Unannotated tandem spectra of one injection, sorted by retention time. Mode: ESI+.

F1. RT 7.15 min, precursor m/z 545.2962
strong (>30%): 291.1613 297.1779 309.1725
medium (5-30%): 97.0122 133.0931 139.0734 139.1227 143.0872 161.1278 164.9216 168.1526 223.1224 229.1800 232.1725 275.1870 292.1642 293.2051 308.9684 310.1733 327.1825 330.6584 331.1906 342.1786 498.2565 505.1898 509.3255 543.3741 543.3821

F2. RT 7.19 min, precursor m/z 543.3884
strong (>30%): 291.1627 309.1706
medium (5-30%): 174.0881 237.8132 292.1653 310.1741 311.1700 327.1818 413.7234 540.3196
weak (<5%): 47.0666 117.0884 137.0760 140.0646 169.0517 172.1190 217.1398 224.1430 246.1062 265.1379 270.0637 293.1682 309.0660 360.6668 419.2431 529.4122 530.3926 541.3059

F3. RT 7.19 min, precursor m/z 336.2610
strong (>30%): 88.0176 116.0549 124.0760 130.0726 134.8529 151.1172 156.9637 168.8991 172.1131 173.1178 174.1117 186.9752 204.0891 206.0842 237.2795 257.1077 258.3090 284.1461 291.1629 292.1657 293.1468 295.1402 303.1535 309.1772 316.2378 319.2267 319.2675 334.2432

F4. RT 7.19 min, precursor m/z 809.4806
strong (>30%): 172.1164 178.1024 202.1243 215.1006 221.1082 231.1496 234.0947 252.1471 258.9651 259.1605 329.1758 333.1598 345.2078 382.2292 386.2629 387.2467 400.2372 416.1933 417.1880 426.7706 429.8432 434.2489 447.0745 448.0705 466.2067 485.0408 552.2647 785.6276

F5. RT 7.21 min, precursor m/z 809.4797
strong (>30%): 106.0257 108.0746 117.0490 131.0847 155.0869 173.1284 220.1327 234.0868 235.0957 236.1038 251.1401 259.1318 263.1390 265.1574 297.1840 306.0818 307.2085 322.2117 388.2443 395.2050 396.2145 400.2454 402.2469 416.2088 448.2074 598.3511 708.9047 724.0925

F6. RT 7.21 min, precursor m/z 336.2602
strong (>30%): 105.0668 127.8937 168.1318 169.1501 182.0766 204.0917 228.1355 242.1264 248.1340 248.2343 258.2803 275.1977 286.0920 290.1017 291.1624 302.1807 309.1774 310.1843 320.2463
medium (5-30%): 115.0550 117.1243 173.1153 207.9915 209.0981 221.1526 295.1916 334.2306 334.2652

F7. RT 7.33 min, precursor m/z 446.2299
strong (>30%): 95.8807 161.1331 216.8475 323.1942 324.2014 383.2213 384.2166 443.2490 444.3585
medium (5-30%): 105.0690 111.1209 185.0241 200.1961 215.0690 230.1666 243.0910 244.8256 253.1633 268.2098 295.2050 307.2013 319.2861 384.1546 385.2710 407.1524 415.2034 425.3380 443.2168

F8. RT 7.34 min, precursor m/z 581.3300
strong (>30%): 165.0753 174.0833 251.1470 300.0953 310.1769 329.1623 360.1048 421.2333 422.2385 423.2610 424.2551 426.1306 479.2434 493.2598 494.2679 509.2858 553.2799 554.2658 577.3866 578.2908 579.3514
medium (5-30%): 187.1526 313.1705 320.0191 335.1616 341.2262 507.2751 567.4918

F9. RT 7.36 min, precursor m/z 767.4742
strong (>30%): 129.0741 134.0896 158.1085 163.0719 166.0655 175.1119 193.0814 212.1114 227.0196 254.0893 296.1956 298.8320 304.0843 335.7054 340.1680 344.2999 360.1887 372.2075 390.2140 391.2228 392.2226 418.2432 430.8940 470.2576 471.2698 763.4943 764.4712 765.3884

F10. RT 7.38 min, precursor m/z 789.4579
strong (>30%): 243.0725 323.2136 351.2330 358.1890 400.2318 401.2338 402.2301 411.2552 412.1877 413.1909 468.2779 471.2726 548.2993 690.3611
medium (5-30%): 119.0451 163.1133 174.0888 196.1060 307.2083 331.1658 342.1423 344.2808 345.1750 370.2555 383.2126 557.7909 785.4459 786.4557

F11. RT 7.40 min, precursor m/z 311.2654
strong (>30%): 82.0991 84.9162 96.1206 109.1015 131.0509 170.9908 174.0125 183.0156 201.0956 201.1210 207.2036 221.2243 231.0342 246.8948 251.9868 270.0940 270.2674 287.8088 308.0462 308.8466 309.1316 309.1685 309.2047

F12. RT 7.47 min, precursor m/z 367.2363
strong (>30%): 109.0970 133.1250 138.9183 147.1242 153.0192 163.1168 193.1207 201.1767 213.1493 215.1063 233.0403 268.7602 282.3039 297.1828 303.2401 308.1499 320.2390 320.6736 324.3214 325.2070 326.2901 327.2010 339.7563 347.2255 348.6733 357.1565 365.1405 365.2689

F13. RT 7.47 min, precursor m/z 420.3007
strong (>30%): 135.0285 166.0659 183.0795 183.1226 184.8936 187.0051 204.1090 205.1225 211.0855 213.0766 261.1571 305.1179 309.1359 313.1309 313.2365 319.2283 319.2638 333.1996 358.6873 359.1480 363.2074 368.2542 383.2101 390.3807 402.2108 411.7068 418.2371 418.3360

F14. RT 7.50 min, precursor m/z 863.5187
strong (>30%): 323.1979 383.2188 443.2400 444.2421
medium (5-30%): 324.2022 355.2230 384.2196 445.2469
weak (<5%): 147.1165 187.1496 241.1584 283.2044 295.2018 296.2064 325.2015 446.2401

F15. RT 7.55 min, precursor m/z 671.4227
strong (>30%): 347.1956
medium (5-30%): 68.0891 158.0579 201.1544 213.1844 215.0074 227.1178 291.7687 293.1798 348.2020 358.2695 360.2025 366.1725 369.2403 370.2253 371.1586 378.2245 416.2172 417.2411 522.3205 667.4350 669.3553 669.4111
weak (<5%): 176.1531 245.1928 341.2293 352.2206 371.2275

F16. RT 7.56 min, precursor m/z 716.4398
strong (>30%): 100.0724 122.0538 175.1086 189.1123 202.1185 203.1169 232.0178 249.1509 266.0790 283.1654 284.1598 287.1565 301.1766 344.8934 347.1838 349.1793 356.1459 358.2598 369.2407 395.2408 398.2734 400.2769 464.2044 465.2130 661.6785 712.4216
medium (5-30%): 336.2587 344.1509

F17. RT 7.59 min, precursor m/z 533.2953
strong (>30%): 366.2433 433.1574 531.2682
medium (5-30%): 114.0433 121.0992 129.0668 163.1094 171.1180 172.1270 193.1901 207.1475 219.1242 220.0784 228.0756 267.1604 303.2302 309.1118 314.1698 342.1785 343.6969 357.1570 369.9102 396.4326 414.2892 419.1580 434.1579 461.2833 531.3743

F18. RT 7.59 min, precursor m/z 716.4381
strong (>30%): 123.0651 183.9371 188.1010 189.1073 202.1191 203.1216 245.1523 286.2231 287.1654 301.1803 317.1761 320.1254 341.1753 347.1946 354.2367 355.1942 366.2447 368.2271 398.2346 406.3369 413.2736 414.2747 416.2339 419.3006 464.1942 465.1898 714.3470 714.4390

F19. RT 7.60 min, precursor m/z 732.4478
strong (>30%): 174.0877 322.2166 366.2427 369.2405 371.2567 415.2148 416.2237 432.1782 730.3962
medium (5-30%): 178.9855 179.0680 240.1394 254.1514 273.0345 315.8065 316.1815 323.2098 338.2165 347.2001 353.2354 353.2934 354.2397 357.8268 371.3087 417.2165 426.2103 432.2154 533.7903

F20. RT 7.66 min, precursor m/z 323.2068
strong (>30%): 100.9645 101.9648 109.1034 121.1015 124.0009 137.1275 158.1231 172.1174 180.0549 186.2197 190.1209 215.1068 233.1019 235.2120 254.1520 273.8385 279.8253 281.1937 283.1377 294.2183 296.2461 299.1994 300.0641 300.1227 303.1818 321.1400 321.1724 321.2685

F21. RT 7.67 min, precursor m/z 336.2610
strong (>30%): 116.0629 140.9834 141.0000 146.8494 152.9949 167.0119 172.9962 174.9876 185.0537 187.0109 193.1598 199.0225 203.0162 209.0954 209.8645 221.1500 225.0113 235.1004 236.1439 238.1575 256.1676 265.0735 285.1741 287.1402 290.2411 318.0459 334.1589 334.2277

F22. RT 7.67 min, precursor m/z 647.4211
strong (>30%): 347.1949 348.1998
medium (5-30%): 157.0912 171.9392 185.0916 186.1328 222.1456 283.1209 295.1544 309.2254 323.1950 324.2021 325.2057 326.2185 337.2194 337.2576 341.1754 342.1922 349.2018 366.2335 369.2423 371.2453 377.1765 394.2431 411.7672 458.6543 491.2180 645.4291

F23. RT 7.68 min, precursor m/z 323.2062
strong (>30%): 94.1020 107.0923 116.0523 126.0595 137.0904 138.0569 139.1135 143.9530 160.0310 172.1136 182.1039 201.1520 208.1299 218.1241 226.0457 228.9937 261.1901 277.1852 281.1289 281.1939 283.1916 289.3402 299.8025 300.2816 301.1514 305.2302 319.1653 321.1696

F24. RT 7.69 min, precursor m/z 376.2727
strong (>30%): 131.0877 374.2144 374.2532 374.3047
medium (5-30%): 91.0545 99.0262 119.0701 123.1228 130.0752 131.0690 142.9899 144.8426 146.1053 148.1088 154.9881 159.1184 161.1003 164.9654 172.1247 180.0872 181.0981 184.9240 193.0799 199.1472 231.0522 324.1840 342.1700 374.1625

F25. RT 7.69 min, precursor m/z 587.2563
strong (>30%): 153.0566 155.0850 179.9536 201.9487 229.2105 250.1275 262.1849 263.1289 268.1545 269.1364 299.1412 310.1945 317.1835 323.2016 330.2284 335.1891 336.2600 357.1564 370.1330 371.3038 389.8513 398.2345 513.2280 541.2321 555.2697 561.2487 584.3382 584.3901

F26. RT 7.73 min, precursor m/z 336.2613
strong (>30%): 116.0520 131.0892 133.0998 134.0751 139.1155 160.1162 177.1210 181.9530 197.0039 207.1685 211.0335 246.0784 256.2340 263.1519 275.2659 276.1350 277.1479 278.2422 281.1915 286.2602 294.2212 302.2408 303.1847 305.1006 319.3030 333.2688 334.1996 334.2874

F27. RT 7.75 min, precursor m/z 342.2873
strong (>30%): 81.9981 139.1336 143.0804 146.1029 157.1039 170.0707 171.0246 172.0464 183.0370 196.1138 209.0152 211.1093 213.1703 225.1519 241.2391 251.2354 273.1826 283.1983 284.2073 303.2319 321.2237 321.3950 325.2318 326.7800 333.7132
medium (5-30%): 131.0155 221.0497 315.1955

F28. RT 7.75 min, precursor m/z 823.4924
strong (>30%): 119.0864 234.0935 262.2011 396.2491 410.1980 428.2291 446.2328 448.2323 512.3718 821.4564
medium (5-30%): 139.1347 208.8799 214.9932 218.1358 220.0654 244.1442 248.1064 267.0769 319.2222 409.1348 417.2202 428.1503 432.1972 453.3129 459.2987 509.9060 523.2088 820.4540

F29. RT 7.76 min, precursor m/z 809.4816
strong (>30%): 366.2456 420.2679 707.4294 807.4625
medium (5-30%): 118.1305 174.0965 194.1156 212.1081 283.2050 327.1830 345.7151 347.1819 353.1557 389.2503 396.0413 399.1684 414.1903 431.2610 432.2083 447.2274 449.1950 466.2013 489.3882 539.3512 708.4367 709.4351 739.4000 806.4042

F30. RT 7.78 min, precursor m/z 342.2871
strong (>30%): 80.1150 88.9352 95.0879 96.0856 102.9805 132.0897 139.1353 139.1630 141.0145 153.8680 177.0582 183.7893 196.1115 199.0548 200.1768 202.1678 214.9906 227.0915 234.2521 260.0852 265.9790 267.1553 267.2165 283.2087 285.2017 299.2862 321.2027 340.2358

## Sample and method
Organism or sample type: Cyanobacteria
Mass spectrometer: maXis
Method: maXis instrument
Title: Cyanobacterial collection Plate31
